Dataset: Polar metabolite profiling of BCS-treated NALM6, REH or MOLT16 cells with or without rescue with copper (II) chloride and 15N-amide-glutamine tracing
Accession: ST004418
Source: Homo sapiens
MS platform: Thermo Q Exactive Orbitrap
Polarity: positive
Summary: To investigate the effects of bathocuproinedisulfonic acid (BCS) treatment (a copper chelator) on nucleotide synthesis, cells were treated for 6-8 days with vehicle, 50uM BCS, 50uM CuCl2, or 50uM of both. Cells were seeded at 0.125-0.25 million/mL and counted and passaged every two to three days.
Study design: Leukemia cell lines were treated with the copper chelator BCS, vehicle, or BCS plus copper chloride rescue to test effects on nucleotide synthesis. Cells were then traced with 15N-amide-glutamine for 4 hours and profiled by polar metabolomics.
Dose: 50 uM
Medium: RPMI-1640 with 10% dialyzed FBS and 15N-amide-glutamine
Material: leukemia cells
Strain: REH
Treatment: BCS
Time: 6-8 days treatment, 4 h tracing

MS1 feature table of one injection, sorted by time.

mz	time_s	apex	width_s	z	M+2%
166.016	615	5.1e5	20	-	-
248.076	615	4.6e5	29	-	-
166.129	615	4.3e5	20	-	-
277.115	615	4.3e5	13	-	-
177.087	615	4.1e5	28	-	-
166.055	615	3.2e5	12	-	-
366.082	615	2.7e5	19	-	-
213.160	615	1.7e5	564	-	-
103.058	615	1.6e5	35	-	-
299.060	615	1.5e5	12	-	-
377.117	615	1.5e5	19	-	-
319.064	615	1.1e5	15	-	-
429.058	617	7.0e5	19	1	-
221.077	617	6.6e5	29	-	-
173.056	617	6.4e5	23	-	-
384.093	617	5.4e5	13	-	-
409.089	617	4.1e5	12	-	-
256.093	617	3.4e5	36	-	-
449.103	617	3.2e5	23	-	-
487.140	617	3.1e5	13	-	-
242.066	617	2.7e5	26	-	-
431.092	617	2.7e5	26	-	-
166.086	617	2.7e5	17	-	-
352.099	617	2.3e5	23	-	-
168.066	617	2.1e5	19	-	-
433.330	617	1.8e5	25	-	-
153.066	617	1.7e5	47	-	-
212.055	617	1.7e5	35	-	-
327.007	617	1.4e5	36	-	-
306.128	617	1.4e5	20	-	-
270.102	617	1.4e5	35	-	-
157.013	618	5.4e5	13	-	-
356.128	618	5.2e5	13	-	-
305.097	618	3.9e5	39	-	-
184.066	618	3.5e5	16	-	-
757.082	618	3.3e5	13	-	-
148.054	618	2.8e5	20	-	-
447.069	618	2.7e5	19	-	-
416.082	618	2.6e5	29	-	-
463.119	618	2.5e5	20	-	-
244.081	618	1.9e5	25	-	-
113.023	618	1.8e5	17	-	-
307.065	618	1.8e5	7	-	-
249.071	618	1.8e5	10	-	-
166.050	618	1.7e5	22	-	-
171.005	618	1.7e5	7	-	-
131.118	618	1.7e5	32	-	-
347.107	618	1.7e5	25	-	-
216.063	618	1.5e5	13	-	-
255.064	618	1.4e5	9	-	-
245.065	618	1.4e5	13	-	-
127.050	618	1.4e5	48	-	-
147.092	618	1.3e5	7	-	-
306.081	620	8.0e5	20	-	-
451.119	620	7.0e5	19	1	-
577.089	620	4.2e5	9	-	-
301.065	620	4.1e5	16	-	-
400.088	620	4.0e5	15	-	-
433.038	620	3.7e5	13	-	-
309.092	620	3.7e5	20	-	-
129.018	620	3.5e5	22	-	-
155.045	620	3.5e5	20	-	-
305.049	620	3.0e5	19	-	-
218.066	620	2.5e5	28	-	-
286.055	620	2.3e5	16	-	-
216.050	620	2.2e5	19	-	-
317.096	620	1.9e5	16	-	-
406.097	620	1.9e5	22	-	-
197.045	620	1.6e5	17	-	-
349.134	620	1.6e5	7	-	-
420.112	620	1.5e5	10	-	-
276.195	620	1.4e5	28	-	-
423.124	620	1.4e5	45	-	-
392.117	620	1.2e5	29	-	-
377.081	621	8.6e5	13	-	-
156.029	621	8.4e5	17	-	-
128.034	621	8.0e5	19	-	-
285.071	621	6.5e5	13	-	-
407.095	621	5.6e5	13	-	-
234.060	621	5.5e5	15	-	-
132.029	621	4.9e5	15	-	-
258.060	621	4.7e5	20	-	-
360.112	621	4.6e5	16	-	-
215.067	621	4.0e5	17	-	-
175.024	621	3.9e5	12	-	-
491.090	621	3.8e5	26	-	-
407.117	621	3.7e5	15	-	-
354.101	621	3.5e5	37	-	-
323.107	621	3.1e5	22	-	-
254.086	621	3.1e5	15	-	-
235.056	621	2.9e5	22	-	-
274.055	621	2.7e5	16	-	-
405.124	621	2.7e5	12	-	-
214.091	621	2.6e5	206	-	-
249.000	621	2.5e5	10	-	-
433.108	621	2.4e5	26	-	-
289.066	621	2.4e5	20	-	-
386.118	621	2.3e5	13	-	-
211.045	621	2.2e5	10	-	-
197.056	621	1.8e5	23	-	-
402.101	621	1.8e5	20	-	-
100.039	621	1.8e5	25	-	-
335.107	621	1.8e5	33	-	-
292.102	621	1.8e5	39	-	-
227.183	621	1.8e5	531	-	-
282.081	621	1.7e5	26	-	-
163.133	621	1.4e5	520	-	-
380.117	621	1.3e5	10	-	-
239.066	623	8.9e5	25	-	-
324.091	623	7.3e5	23	-	-
304.065	623	7.1e5	25	-	-
365.067	623	6.6e5	16	-	-
367.096	623	6.2e5	65	-	-
308.097	623	6.0e5	34	-	-
236.124	623	5.4e5	15	-	-
215.016	623	4.1e5	13	-	-
451.049	623	4.0e5	13	-	-
178.071	623	3.3e5	28	-	-
188.056	623	2.9e5	23	-	-
177.066	623	2.5e5	16	-	-
277.066	623	2.2e5	19	-	-
200.056	623	2.1e5	29	-	-
197.104	623	2.1e5	52	-	-
143.045	623	2.1e5	34	-	-
310.123	623	2.0e5	12	-	-
427.086	623	1.8e5	13	-	-
396.112	623	1.8e5	15	-	-
156.042	623	1.6e5	16	-	-
223.092	623	1.6e5	47	-	-
311.107	623	1.5e5	20	-	-
118.050	623	1.4e5	20	-	-
395.091	623	1.4e5	25	-	-
267.060	623	1.3e5	9	-	-
215.055	623	1.3e5	9	-	-
437.103	623	1.3e5	10	-	-
410.128	623	1.1e5	22	-	-
446.093	624	8.5e5	10	-	-
206.066	624	8.0e5	17	-	-
338.118	624	7.9e5	22	-	-
292.113	624	7.4e5	25	-	-
274.103	624	7.3e5	6	-	-
373.029	624	7.1e5	13	-	-
407.042	624	6.9e5	7	-	-
402.086	624	6.9e5	13	-	-
146.045	624	6.9e5	22	-	-
265.102	624	6.6e5	36	-	-
116.071	624	6.6e5	6	-	-
251.087	624	6.6e5	9	-	-
185.056	624	6.4e5	9	-	-
112.039	624	5.9e5	40	-	-
201.087	624	5.8e5	6	-	-
248.123	624	5.3e5	31	-	-
187.072	624	4.3e5	22	-	-
235.092	624	4.2e5	19	-	-
290.086	624	4.2e5	19	-	-
164.103	624	4.0e5	10	-	-
217.082	624	3.9e5	13	-	-
160.061	624	3.6e5	31	-	-
255.008	624	3.6e5	16	-	-
344.057	624	3.5e5	20	-	-
384.076	624	3.5e5	12	-	-
410.072	624	3.4e5	17	-	-
358.097	624	3.3e5	26	-	-
130.055	624	3.0e5	7	-	-
195.077	624	2.9e5	19	-	-
167.045	624	2.5e5	29	-	-
229.081	624	2.4e5	10	-	-
202.071	624	2.2e5	49	-	-
238.092	624	2.2e5	49	-	-
426.123	624	2.1e5	19	-	-
312.091	624	2.1e5	28	-	-
125.076	624	2.0e5	17	-	-
142.050	624	2.0e5	35	-	-
214.033	624	1.9e5	29	-	-
222.097	624	1.8e5	16	-	-
345.041	624	1.7e5	16	-	-
157.061	624	1.6e5	22	-	-
256.030	624	1.6e5	17	-	-
170.118	624	1.2e5	513	-	-
230.113	624	1.2e5	54	-	-
368.081	626	9.3e5	26	-	-
266.086	626	8.8e5	41	-	-
307.076	626	5.3e5	16	-	-
351.102	626	5.3e5	25	-	-
167.082	626	4.9e5	529	-	-
232.042	626	4.0e5	25	-	-
363.053	626	3.9e5	19	-	-
192.087	626	2.4e5	28	-	-
279.090	626	2.3e5	19	-	-
371.035	626	2.3e5	12	-	-
701.084	626	2.1e5	7	-	-
138.043	626	2.1e5	9	-	-
405.112	626	1.8e5	29	-	-
362.069	626	1.7e5	10	-	-
186.063	626	1.7e5	10	-	-
272.076	626	1.5e5	25	-	-
394.107	626	1.5e5	9	-	-
408.112	626	1.4e5	95	-	-
414.059	626	1.3e5	9	-	-
394.096	626	1.2e5	35	-	-
